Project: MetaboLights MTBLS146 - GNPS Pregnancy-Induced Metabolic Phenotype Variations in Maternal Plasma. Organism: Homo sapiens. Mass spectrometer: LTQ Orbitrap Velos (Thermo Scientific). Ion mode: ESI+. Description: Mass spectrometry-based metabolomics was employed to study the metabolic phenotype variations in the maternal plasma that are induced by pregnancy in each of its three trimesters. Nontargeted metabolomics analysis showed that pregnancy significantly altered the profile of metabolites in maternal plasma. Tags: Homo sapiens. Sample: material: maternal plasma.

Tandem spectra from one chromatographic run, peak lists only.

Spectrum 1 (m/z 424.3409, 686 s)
(133.103 179) (147.136 239) (161.126 315) (163.168 175) (165.143 231) (175.142 357) (179.135 257) (189.145 336) (245.285 1000) (255.188 192) (263.308 657) (269.256 198) (283.268 216) (365.372 243)

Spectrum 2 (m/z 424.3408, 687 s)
(147.113 279) (149.166 189) (161.142 302) (163.151 193) (165.162 259) (175.146 361) (179.142 239) (189.172 309) (245.268 1000) (255.307 211) (263.293 566) (269.241 271) (283.332 195) (365.339 244)

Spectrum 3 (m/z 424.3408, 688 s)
(133.133 211) (147.129 239) (157.154 181) (161.207 293) (165.140 223) (175.159 330) (189.153 283) (193.144 191) (245.306 1000) (255.211 190) (263.320 614) (269.253 204) (309.324 171) (365.392 407)

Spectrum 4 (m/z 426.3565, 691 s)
(157.114 120) (163.180 94) (177.197 92) (181.187 88) (227.204 113) (241.188 160) (247.309 349) (255.256 239) (269.264 309) (283.282 413) (297.328 319) (311.312 272) (325.340 94) (367.386 1000)

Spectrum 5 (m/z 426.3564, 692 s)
(157.076 102) (163.180 78) (167.204 69) (227.170 94) (241.205 136) (247.297 278) (255.244 216) (265.315 429) (269.272 263) (283.288 327) (297.307 258) (311.317 238) (325.359 96) (367.376 1000)

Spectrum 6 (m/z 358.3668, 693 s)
(102.123 170) (106.111 771) (193.078 76) (209.132 76) (299.142 203) (312.262 231) (313.208 143) (315.345 165) (326.222 188) (327.195 111) (328.234 68) (341.328 1000) (343.212 91) (348.834 166)

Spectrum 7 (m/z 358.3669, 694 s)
(106.119 1000) (209.216 147) (285.352 120) (298.326 275) (299.217 837) (303.090 156) (312.306 853) (313.296 380) (315.362 415) (326.304 396) (327.270 694) (339.405 165) (343.198 155) (348.819 229)

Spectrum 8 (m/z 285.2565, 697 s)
(121.149 150) (123.157 118) (135.159 432) (147.143 207) (149.156 635) (161.163 356) (163.171 286) (175.162 644) (189.171 1000) (201.124 304) (203.192 874) (215.166 325) (229.216 322) (253.222 123)

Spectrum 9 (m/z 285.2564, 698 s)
(107.121 82) (121.158 139) (147.157 172) (149.196 661) (161.159 368) (163.190 268) (175.164 653) (189.179 1000) (201.156 241) (203.211 917) (215.205 315) (217.239 94) (229.233 313) (253.268 143)

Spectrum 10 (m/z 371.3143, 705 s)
(111.136 136) (129.104 499) (147.113 354) (241.186 349) (259.281 1000) (311.113 136) (339.209 67)

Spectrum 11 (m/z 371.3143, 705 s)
(111.098 136) (129.100 505) (147.060 371) (241.184 365) (259.248 1000) (311.091 148) (339.159 86)

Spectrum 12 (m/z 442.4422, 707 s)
(424.779 1000)

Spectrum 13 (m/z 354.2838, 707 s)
(103.139 1000) (175.118 886) (337.226 251)

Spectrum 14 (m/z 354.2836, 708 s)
(103.137 1000) (175.098 918) (337.267 270)

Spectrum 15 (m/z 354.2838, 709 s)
(103.112 1000) (175.158 852) (337.333 222)

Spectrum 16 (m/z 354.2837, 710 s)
(103.118 1000) (175.098 915) (337.229 276)

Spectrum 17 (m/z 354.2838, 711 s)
(103.126 1000) (175.119 878) (337.243 255)

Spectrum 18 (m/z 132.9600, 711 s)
(88.949 677) (100.999 1000)

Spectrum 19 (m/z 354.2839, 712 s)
(103.109 1000) (175.091 901) (337.196 280)

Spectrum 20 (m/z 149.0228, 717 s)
(84.982 59) (107.115 92) (116.984 1000) (119.070 158) (121.034 967) (122.118 68) (131.034 90)

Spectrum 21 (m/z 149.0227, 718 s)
(117.000 894) (119.015 112) (121.076 1000) (121.978 57)

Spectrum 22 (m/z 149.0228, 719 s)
(116.979 1000) (118.995 159) (121.068 677) (122.120 42)

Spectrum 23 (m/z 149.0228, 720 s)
(107.127 171) (116.970 1000) (118.927 179) (121.063 621) (122.063 43) (131.131 80) (132.154 40)

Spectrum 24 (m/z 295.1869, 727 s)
(183.076 419) (218.952 44) (232.915 1000) (233.926 49) (238.283 48) (251.104 116) (252.245 48) (263.308 233) (264.199 59) (265.210 77) (267.249 54) (277.348 287)

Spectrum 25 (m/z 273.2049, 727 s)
(129.085 52) (143.085 711) (161.076 1000) (229.201 40) (241.162 178)

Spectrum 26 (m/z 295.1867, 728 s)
(183.065 542) (232.916 1000) (233.984 93) (237.198 51) (251.095 74) (263.328 163) (265.198 52) (267.223 61) (277.259 245)

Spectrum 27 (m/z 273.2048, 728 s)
(129.035 66) (143.068 729) (161.051 1000) (241.279 141)

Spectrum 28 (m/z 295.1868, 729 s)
(183.038 621) (232.899 1000) (233.971 79) (238.234 52) (245.221 48) (251.159 102) (252.216 73) (258.909 54) (263.314 152) (264.180 68) (265.172 91) (267.250 102) (277.277 255) (280.200 63)

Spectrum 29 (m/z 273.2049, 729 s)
(129.065 69) (143.072 719) (161.063 1000) (241.114 178)

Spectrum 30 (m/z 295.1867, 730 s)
(183.091 400) (218.895 58) (232.868 1000) (233.932 58) (238.290 72) (245.296 54) (251.160 99) (252.191 52) (262.254 50) (263.240 154) (264.180 109) (265.154 93) (277.240 310) (280.289 51)

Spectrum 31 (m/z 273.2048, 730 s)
(129.079 61) (143.073 804) (161.087 1000) (230.196 41) (241.209 185)

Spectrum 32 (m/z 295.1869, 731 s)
(183.089 187) (232.888 1000) (234.011 52) (238.281 50) (251.101 87) (252.243 65) (263.301 173) (264.115 51) (265.206 77) (267.195 63) (277.328 217)

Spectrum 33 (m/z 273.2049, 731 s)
(129.098 51) (143.064 692) (161.110 1000) (228.186 53) (229.114 64) (230.252 72) (231.277 43) (241.145 208)

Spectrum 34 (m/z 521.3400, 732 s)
(502.610 1000) (503.456 628)

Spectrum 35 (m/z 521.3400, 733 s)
(502.651 1000) (503.560 478)

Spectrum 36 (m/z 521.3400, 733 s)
(502.725 1000) (503.561 465)

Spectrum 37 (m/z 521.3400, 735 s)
(502.680 1000) (503.426 378)

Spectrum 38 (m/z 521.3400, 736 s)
(502.398 577) (503.060 1000)

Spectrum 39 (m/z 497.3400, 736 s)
(184.055 1000) (185.036 185) (478.336 514) (479.326 645)

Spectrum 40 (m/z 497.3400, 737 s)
(184.087 1000) (185.046 127) (478.414 792) (479.385 605)

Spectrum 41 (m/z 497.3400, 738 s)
(478.679 1000)

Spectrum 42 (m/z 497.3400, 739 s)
(479.516 1000) (480.326 40)

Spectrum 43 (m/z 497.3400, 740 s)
(478.658 1000) (479.586 532)

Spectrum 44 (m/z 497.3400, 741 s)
(478.666 1000) (479.397 269)

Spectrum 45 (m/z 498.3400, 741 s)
(184.102 736) (185.086 256) (186.079 74) (478.495 59) (480.377 1000)

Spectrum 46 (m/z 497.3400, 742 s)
(184.102 1000) (185.103 73) (479.425 908)

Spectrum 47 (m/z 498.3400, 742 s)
(184.038 190) (185.054 60) (479.556 1000) (480.338 224)

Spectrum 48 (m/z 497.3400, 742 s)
(478.658 1000) (479.431 410)

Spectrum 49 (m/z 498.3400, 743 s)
(184.111 175) (185.068 63) (479.569 1000) (480.364 253)

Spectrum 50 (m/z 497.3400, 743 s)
(184.057 527) (185.056 63) (478.348 1000) (479.318 885)

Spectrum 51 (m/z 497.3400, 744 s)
(184.062 511) (185.060 60) (478.395 1000) (479.356 811)

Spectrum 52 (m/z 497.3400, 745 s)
(184.022 531) (185.017 72) (478.362 1000) (479.342 968) (480.014 43)

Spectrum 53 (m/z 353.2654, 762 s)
(281.332 301) (293.080 1000) (294.284 276) (296.250 290) (297.240 499) (306.330 275) (307.250 584) (308.333 822) (309.317 967) (321.339 723) (322.898 951) (324.243 250) (325.170 667) (335.404 735)

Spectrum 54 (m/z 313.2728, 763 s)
(99.135 177) (103.140 410) (111.146 471) (117.121 181) (135.165 107) (139.180 267) (151.175 549) (163.164 154) (165.191 461) (179.226 117) (187.180 252) (269.250 249) (270.316 122) (281.288 1000)

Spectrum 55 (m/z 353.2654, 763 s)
(216.179 302) (293.062 685) (297.280 317) (307.329 589) (308.275 1000) (309.249 786) (310.278 894) (311.278 486) (321.364 529) (323.216 670) (324.241 237) (325.144 928) (334.415 249) (337.109 285)

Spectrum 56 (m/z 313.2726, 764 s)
(123.136 583) (149.195 50) (165.178 151) (173.224 78) (187.199 97) (201.190 59) (221.282 205) (239.297 1000) (263.325 72) (268.328 60) (269.321 72) (295.347 72)

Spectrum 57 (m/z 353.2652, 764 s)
(262.289 292) (293.096 653) (294.187 417) (295.342 430) (296.305 615) (308.334 477) (309.202 384) (310.291 588) (321.329 675) (322.316 669) (323.191 767) (325.158 1000) (335.385 708) (339.260 349)

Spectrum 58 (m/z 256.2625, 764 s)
(81.105 52) (88.094 1000) (95.108 80) (102.095 931) (116.137 367) (130.158 167) (144.160 161) (158.182 161) (172.143 132) (186.156 159) (200.249 164) (214.203 91) (226.199 94) (241.221 59)

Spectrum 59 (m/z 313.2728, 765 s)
(95.108 339) (97.114 128) (103.091 54) (109.119 360) (111.148 68) (123.112 252) (125.072 75) (137.128 150) (151.143 78) (221.235 75) (239.256 446) (257.298 1000) (269.191 56) (281.275 209)

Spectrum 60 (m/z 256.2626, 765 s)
(85.103 73) (88.093 1000) (97.108 101) (102.128 973) (116.140 379) (130.159 206) (144.124 154) (158.165 157) (172.171 146) (186.133 184) (200.220 116) (213.093 80) (214.209 112) (226.167 121)
